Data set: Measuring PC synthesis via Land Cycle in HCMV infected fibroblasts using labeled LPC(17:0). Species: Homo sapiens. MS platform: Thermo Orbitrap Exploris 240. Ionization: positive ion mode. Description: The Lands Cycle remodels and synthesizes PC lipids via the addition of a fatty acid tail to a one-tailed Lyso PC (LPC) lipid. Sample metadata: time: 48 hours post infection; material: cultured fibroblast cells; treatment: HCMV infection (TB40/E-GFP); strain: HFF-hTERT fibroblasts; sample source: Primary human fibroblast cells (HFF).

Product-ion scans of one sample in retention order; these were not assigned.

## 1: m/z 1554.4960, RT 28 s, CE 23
[150.8498 734]
[150.8579 674]
[169.2396 783]
[193.7366 683]
[211.6504 817]
[233.5682 890]
[538.7637 1000]
[565.1786 908]

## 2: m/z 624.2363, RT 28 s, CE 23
[109.9202 737]
[295.1032 1000]
[326.7313 928]
[376.0989 776]
[487.4975 825]
[610.3702 926]

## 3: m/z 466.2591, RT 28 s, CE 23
[52.9107 861]
[131.0482 871]
[136.8265 1000]
[178.0126 911]
[242.7590 900]
[257.8574 925]
[404.3132 866]

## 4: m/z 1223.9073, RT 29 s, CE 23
[139.1629 765]
[140.9029 787]
[143.1330 753]
[189.9203 855]
[290.0714 733]
[306.2467 920]
[351.8256 825]
[1129.5048 1000]
[1191.1362 958]

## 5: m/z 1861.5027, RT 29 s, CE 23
[202.0599 1000]
[216.9859 704]
[243.2662 819]
[245.3685 740]
[270.7244 832]
[526.7045 753]
[1165.4447 691]
[1397.6218 742]

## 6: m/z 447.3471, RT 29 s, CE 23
[53.9091 1000]
[111.8785 953]
[138.9032 937]
[173.8264 877]
[243.0499 932]

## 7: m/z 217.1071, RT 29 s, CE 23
[63.9264 122]
[67.8830 126]
[108.9450 117]
[155.0705 236]
[217.1068 1000]

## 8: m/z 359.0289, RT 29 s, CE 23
[299.0237 866]
[303.2623 1000]
[321.7749 848]
[345.9175 897]

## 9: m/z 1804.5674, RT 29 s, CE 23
[188.4230 896]
[205.1644 798]
[279.8949 826]
[602.2047 808]
[624.3268 879]
[628.7587 936]
[1012.6969 856]
[1016.2112 787]
[1212.1635 1000]

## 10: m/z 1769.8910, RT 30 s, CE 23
[212.2259 837]
[225.1415 836]
[238.5578 776]
[294.9119 792]
[615.0129 809]
[729.1370 1000]
[774.1928 1000]
[1577.6136 976]

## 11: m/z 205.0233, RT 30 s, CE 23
[88.9784 132]
[112.0281 111]
[178.9654 123]
[205.0234 1000]

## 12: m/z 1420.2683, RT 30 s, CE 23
[182.1633 812]
[450.7395 1000]
[451.1293 955]
[510.3023 944]
[560.0023 958]

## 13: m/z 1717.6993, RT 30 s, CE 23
[161.7901 915]
[389.0547 835]
[406.1042 793]
[677.6331 919]
[1032.2095 908]
[1087.1766 1000]

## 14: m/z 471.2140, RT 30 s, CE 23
[105.0753 214]
[166.9164 180]
[348.3289 207]
[354.0158 223]
[432.3470 259]
[471.2156 1000]

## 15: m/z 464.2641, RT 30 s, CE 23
[50.9184 792]
[170.0580 931]
[234.7926 867]
[289.8221 1000]

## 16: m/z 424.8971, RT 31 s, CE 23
[53.9351 846]
[75.0056 925]
[128.1135 816]
[183.9602 1000]
[209.9067 896]
[268.1985 905]
[270.7491 955]

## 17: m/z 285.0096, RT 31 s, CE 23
[53.0531 999]
[270.0154 1000]

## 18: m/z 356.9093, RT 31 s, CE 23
[60.9424 668]
[69.0378 715]
[73.0466 677]
[91.0575 836]
[100.8975 604]
[241.2269 673]
[287.0065 1000]

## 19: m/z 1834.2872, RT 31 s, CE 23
[153.8368 779]
[154.8147 953]
[163.0741 858]
[165.3482 828]
[207.9987 895]
[212.9702 833]
[214.7690 750]
[244.3839 930]
[259.0115 806]
[275.1194 792]
[1085.3960 1000]

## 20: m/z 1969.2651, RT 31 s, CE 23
[187.2537 670]
[201.7982 720]
[259.2366 768]
[411.8607 773]
[516.6929 895]
[543.8669 749]
[773.9143 847]
[780.4067 1000]
[848.9071 790]
[1867.4351 838]
[1964.0586 916]

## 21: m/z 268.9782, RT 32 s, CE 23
[89.0634 851]
[109.9451 880]
[217.2681 1000]
[237.0833 794]

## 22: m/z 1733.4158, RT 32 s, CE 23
[180.9678 1000]
[198.9775 939]

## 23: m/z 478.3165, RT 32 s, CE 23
[92.9511 972]
[93.0625 950]
[116.1414 948]
[338.1483 1000]

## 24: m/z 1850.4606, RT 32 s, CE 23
[186.2411 593]
[217.5197 672]
[237.0881 736]
[450.1425 706]
[576.0450 734]
[725.8246 663]
[748.0176 694]
[795.5216 806]
[804.2181 667]
[835.2107 677]
[838.7518 847]
[1023.6060 1000]
[1629.1772 913]

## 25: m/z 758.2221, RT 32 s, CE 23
[149.0453 145]
[167.0553 73]
[221.0850 155]
[225.0434 109]
[239.0954 196]
[281.0507 299]
[299.0618 1000]
[341.0176 67]
[355.0697 548]
[359.0288 376]
[415.0363 431]
[429.0888 580]
[503.1075 525]
[758.2239 80]

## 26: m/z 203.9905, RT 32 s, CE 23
[93.9593 141]
[115.8435 148]
[136.0815 148]
[144.1322 137]
[203.9907 1000]

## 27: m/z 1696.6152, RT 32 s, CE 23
[160.5484 1000]
[165.2943 802]
[223.3304 884]
[231.8042 845]
[245.4538 893]
[286.4658 945]
[306.9731 854]
[326.1829 849]
[431.2086 814]
[452.8071 865]
[468.7210 949]
[523.1741 870]
[1119.0890 989]

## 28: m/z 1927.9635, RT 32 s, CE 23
[198.7052 818]
[215.1762 933]
[223.0287 806]
[263.2063 745]
[304.7119 823]
[310.0638 770]
[555.5331 1000]
[1048.3025 886]

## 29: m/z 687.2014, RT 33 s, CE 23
[88.9783 328]
[120.0023 220]
[178.8071 225]
[239.0953 198]
[355.0697 300]
[356.0718 219]
[357.0671 424]
[359.0282 294]
[362.0252 230]
[429.0873 252]
[430.0903 575]
[431.0886 725]
[432.0863 1000]
[687.2009 296]

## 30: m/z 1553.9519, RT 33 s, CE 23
[190.8490 793]
[194.5050 773]
[269.7529 865]
[318.6154 888]
[386.1033 908]
[418.0699 918]
[620.0521 831]
[721.9563 811]
[728.9117 844]
[872.7816 882]
[1276.5994 900]
[1325.0952 1000]
